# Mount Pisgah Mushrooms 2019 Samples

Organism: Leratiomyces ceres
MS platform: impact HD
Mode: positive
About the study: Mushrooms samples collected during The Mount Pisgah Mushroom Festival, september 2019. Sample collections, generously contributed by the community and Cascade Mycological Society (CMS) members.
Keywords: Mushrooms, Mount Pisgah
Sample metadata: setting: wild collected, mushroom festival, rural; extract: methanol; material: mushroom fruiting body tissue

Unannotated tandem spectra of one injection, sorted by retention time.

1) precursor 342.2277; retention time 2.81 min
70.033 17, 86.065 17, 110.044 7,
116.042 4, 129.077 4, 183.129 17,
185.143 6, 208.113 14, 229.137 100,
230.138 9

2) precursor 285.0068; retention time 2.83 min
92.020 66, 93.022 3, 108.016 100,
110.043 11, 120.056 4, 129.991 9,
130.037 5, 155.988 64, 159.067 7,
266.171 6

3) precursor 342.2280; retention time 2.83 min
70.032 39, 86.066 32, 105.041 5,
116.043 16, 183.127 10, 185.142 5,
197.108 5, 211.125 4, 229.137 100,
230.142 10

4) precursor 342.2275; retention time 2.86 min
70.033 17, 72.049 13, 86.065 65,
110.045 17, 116.043 24, 132.076 16,
183.092 18, 199.161 15, 229.136 100,
230.138 16

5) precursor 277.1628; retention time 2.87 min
103.026 41, 105.041 100, 127.013 59,
130.040 55, 134.035 61, 135.019 54,
162.034 66, 174.951 90, 176.944 71,
277.160 84

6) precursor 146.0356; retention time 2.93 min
91.024 100, 92.027 13, 105.013 3,
105.979 4, 117.030 58, 118.037 67,
119.040 5, 128.024 37, 129.017 4,
146.036 5

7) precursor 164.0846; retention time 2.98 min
77.007 9, 79.022 14, 95.019 4,
103.026 24, 105.017 8, 105.042 100,
106.045 6

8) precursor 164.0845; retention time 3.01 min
77.007 9, 79.022 16, 95.020 4,
103.026 25, 105.017 8, 105.042 100,
106.045 7

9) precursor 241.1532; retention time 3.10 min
79.023 3, 103.025 3, 105.041 39,
137.082 19, 149.082 4, 150.092 6,
172.064 5, 198.046 6, 216.059 2,
241.153 100

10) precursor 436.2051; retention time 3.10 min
84.014 13, 86.067 12, 127.085 21,
159.061 100, 161.054 13, 161.999 21,
179.027 28, 202.107 25, 233.043 11,
287.129 29

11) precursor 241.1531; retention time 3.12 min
77.007 2, 79.022 4, 103.027 2,
105.042 57, 106.045 5, 110.045 2,
137.083 23, 149.084 5, 150.091 8,
241.153 100

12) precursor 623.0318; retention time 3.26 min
393.962 18, 413.970 11, 415.965 12,
455.981 18, 475.990 17, 477.984 33,
540.004 90, 541.005 10, 558.014 29,
623.031 100

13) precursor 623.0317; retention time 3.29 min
331.944 11, 393.962 13, 413.971 10,
415.965 13, 455.981 15, 475.989 19,
477.984 30, 540.003 83, 558.015 24,
623.031 100

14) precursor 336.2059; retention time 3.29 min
105.042 62, 106.045 5, 151.052 13,
152.055 6, 171.073 5, 258.173 7,
276.181 100, 277.183 14, 318.198 3,
336.204 23

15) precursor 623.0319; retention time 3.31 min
393.962 19, 413.968 12, 415.965 12,
455.980 18, 475.990 23, 477.985 33,
540.003 90, 541.007 13, 558.014 31,
623.031 100

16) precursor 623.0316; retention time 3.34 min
393.961 22, 413.970 12, 415.965 12,
455.981 15, 475.988 19, 477.985 34,
540.004 87, 541.007 12, 558.014 31,
623.032 100

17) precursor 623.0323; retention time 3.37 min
393.961 18, 413.970 12, 415.965 12,
455.983 17, 475.986 17, 477.984 31,
540.002 86, 541.003 10, 558.016 30,
623.031 100

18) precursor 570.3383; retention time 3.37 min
104.079 25, 184.053 100, 185.056 9,
412.203 5, 452.235 12, 453.238 4,
534.316 10, 552.326 12, 553.332 4,
570.337 16

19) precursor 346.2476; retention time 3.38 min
105.041 13, 138.103 11, 144.057 16,
149.073 9, 166.101 37, 184.054 13,
184.113 100, 202.125 11, 241.055 9,
293.199 11

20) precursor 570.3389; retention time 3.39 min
86.066 4, 104.079 28, 124.974 4,
184.053 100, 185.056 5, 412.203 9,
452.233 8, 534.315 8, 552.326 11,
570.337 11

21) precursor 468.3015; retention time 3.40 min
110.044 30, 112.061 2, 156.053 27,
157.056 2, 420.278 4, 422.294 24,
423.298 7, 424.307 4, 466.285 7,
468.301 100

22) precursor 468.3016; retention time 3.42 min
110.043 47, 112.061 4, 156.053 50,
157.054 4, 420.282 7, 422.292 27,
423.298 10, 424.310 3, 466.284 18,
468.301 100

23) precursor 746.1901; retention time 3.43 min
121.003 11, 122.070 6, 163.019 7,
287.040 6, 293.201 7, 329.053 21,
349.060 100, 350.065 18, 398.114 23,
622.029 23

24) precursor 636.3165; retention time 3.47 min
161.999 8, 177.011 3, 179.027 20,
211.114 6, 223.115 17, 233.042 7,
275.187 11, 293.198 100, 294.201 21,
308.078 20

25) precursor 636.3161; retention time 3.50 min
161.999 7, 179.026 27, 211.114 6,
223.116 14, 233.043 10, 275.186 16,
293.198 100, 294.203 16, 295.209 5,
308.078 19

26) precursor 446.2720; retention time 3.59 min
136.035 25, 156.056 10, 158.058 12,
160.073 12, 238.163 10, 256.176 21,
293.199 21, 382.287 16, 428.296 11,
446.270 100

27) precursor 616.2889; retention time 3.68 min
293.196 24, 348.193 17, 349.189 13,
366.197 45, 451.219 100, 452.217 34,
453.216 14, 469.230 30, 523.242 23,
540.002 42

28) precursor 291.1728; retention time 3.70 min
79.024 3, 95.020 2, 103.026 6,
105.042 100, 106.045 6, 187.103 9,
200.110 2, 291.172 98

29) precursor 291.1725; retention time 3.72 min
79.021 5, 81.038 3, 95.021 4,
103.028 4, 105.042 100, 106.046 4,
119.058 3, 131.060 3, 187.102 7,
291.172 69

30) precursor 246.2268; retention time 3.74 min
70.033 5, 88.045 11, 102.061 5,
105.043 3, 106.058 6, 184.186 3,
202.197 4, 228.216 22, 229.217 3,
246.227 100

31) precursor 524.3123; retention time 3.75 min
127.006 18, 145.019 13, 209.092 15,
237.089 10, 295.211 9, 421.245 100,
422.251 23, 478.304 13, 480.320 99,
481.325 32

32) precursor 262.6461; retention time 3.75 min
95.056 14, 105.042 12, 127.006 100,
133.075 11, 152.986 10, 161.110 8,
170.999 24, 186.085 67, 209.094 13,
230.079 19

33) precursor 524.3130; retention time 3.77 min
127.006 18, 145.019 12, 209.092 20,
237.090 10, 421.245 94, 422.249 25,
423.245 8, 480.321 100, 481.323 30,
482.323 7

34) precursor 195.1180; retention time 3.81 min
77.007 23, 79.023 47, 81.038 65,
91.024 100, 93.040 57, 95.056 20,
105.041 26, 117.043 18, 131.059 29,
133.075 19

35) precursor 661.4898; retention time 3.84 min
109.073 15, 149.108 8, 155.083 100,
156.087 11, 173.096 64, 195.118 28,
213.130 10, 277.202 52, 278.206 13,
295.214 37

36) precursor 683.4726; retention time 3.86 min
351.204 13, 352.205 3, 353.220 100,
354.222 22, 355.228 5, 369.186 4,
622.033 6

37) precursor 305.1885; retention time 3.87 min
79.023 6, 97.047 3, 105.042 52,
106.046 8, 110.061 3, 147.093 3,
151.087 2, 169.081 2, 201.119 18,
305.189 100

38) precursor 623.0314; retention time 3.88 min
351.951 11, 393.962 19, 413.970 12,
415.965 15, 455.981 19, 475.988 18,
477.985 37, 540.003 99, 558.017 28,
623.031 100

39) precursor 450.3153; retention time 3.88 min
105.042 40, 136.036 8, 164.084 100,
165.088 11, 232.153 10, 264.180 10,
336.205 22, 432.303 5, 448.296 9,
450.316 14

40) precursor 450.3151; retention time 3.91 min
105.042 56, 136.036 16, 137.021 15,
164.085 100, 165.088 10, 232.153 9,
264.180 22, 336.207 9, 432.301 8,
450.315 14

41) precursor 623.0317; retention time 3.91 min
393.961 16, 413.970 11, 415.964 10,
455.982 18, 475.988 19, 477.985 32,
540.003 82, 541.007 8, 558.015 26,
623.031 100

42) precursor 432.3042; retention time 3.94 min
105.041 100, 136.036 28, 288.182 76,
293.198 29, 302.198 16, 304.215 26,
306.193 19, 386.296 35, 414.292 24,
432.303 91

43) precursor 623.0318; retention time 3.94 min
393.963 15, 413.969 11, 415.963 11,
455.983 15, 475.989 13, 477.987 34,
540.005 89, 541.007 10, 558.015 29,
623.032 100

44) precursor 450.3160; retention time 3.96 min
105.041 54, 164.084 9, 288.182 29,
289.186 7, 306.194 100, 307.197 23,
386.297 5, 432.304 26, 433.307 7,
450.315 8

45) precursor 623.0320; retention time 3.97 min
331.943 9, 393.962 18, 413.968 11,
415.966 12, 455.983 15, 475.989 19,
477.985 34, 540.003 99, 558.014 31,
623.032 100

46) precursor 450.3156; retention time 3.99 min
105.042 45, 134.071 6, 164.084 100,
165.089 12, 264.180 9, 288.183 6,
306.194 22, 336.206 26, 432.305 6,
450.317 16

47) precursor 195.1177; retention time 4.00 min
79.023 18, 81.040 11, 91.025 28,
93.042 8, 98.032 7, 105.042 10,
109.037 18, 117.040 8, 135.019 18,
165.032 100

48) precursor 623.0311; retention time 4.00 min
331.943 10, 393.963 18, 413.970 12,
415.964 12, 455.981 14, 475.989 14,
477.984 31, 540.003 85, 558.015 25,
623.031 100

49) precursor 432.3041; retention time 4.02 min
105.041 76, 110.044 72, 136.035 23,
156.054 61, 204.156 25, 232.152 32,
293.195 20, 414.290 19, 416.305 100,
417.307 19

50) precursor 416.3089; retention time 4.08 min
86.067 7, 105.041 45, 204.156 44,
205.159 9, 242.174 6, 254.196 7,
276.182 40, 277.186 10, 414.292 14,
416.310 100

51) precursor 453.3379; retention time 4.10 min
105.042 18, 116.043 14, 158.070 29,
164.085 26, 175.098 25, 264.179 8,
376.274 10, 435.326 100, 436.329 31,
453.336 11

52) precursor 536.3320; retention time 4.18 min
86.066 4, 104.078 23, 124.974 6,
184.053 100, 185.056 8, 258.095 2,
500.309 2, 518.321 15, 519.323 5

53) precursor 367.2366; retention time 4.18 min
91.026 5, 105.044 12, 119.058 6,
144.057 5, 159.093 7, 184.112 4,
193.064 4, 351.171 4, 365.191 5,
367.236 100

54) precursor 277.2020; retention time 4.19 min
88.045 6, 91.023 5, 105.041 6,
106.057 7, 119.060 3, 231.234 4,
256.251 4, 257.252 18, 274.258 18,
275.263 100

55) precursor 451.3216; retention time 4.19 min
105.042 17, 144.056 100, 145.061 13,
164.086 11, 184.053 11, 292.213 24,
308.211 18, 310.225 59, 311.226 11,
451.320 11

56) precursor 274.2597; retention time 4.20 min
70.033 4, 88.045 9, 102.062 4,
105.040 1, 106.058 11, 212.218 1,
230.229 3, 256.247 22, 257.251 2,
274.259 100

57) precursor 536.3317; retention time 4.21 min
86.066 3, 104.079 24, 124.974 4,
184.053 100, 185.056 6, 258.094 2,
500.309 3, 518.321 19, 519.324 6,
534.315 8

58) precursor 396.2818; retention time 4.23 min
79.023 3, 103.025 5, 105.042 100,
106.045 9, 292.215 3, 396.281 63

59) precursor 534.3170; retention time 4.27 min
86.065 5, 104.079 16, 124.974 3,
184.053 100, 185.054 7, 351.247 3,
500.311 3, 518.318 12, 519.329 2,
534.312 9

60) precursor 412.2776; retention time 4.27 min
103.025 4, 105.042 100, 106.044 8,
232.154 3, 308.213 4, 369.184 6,
387.194 3, 409.250 6, 410.255 6,
412.276 71
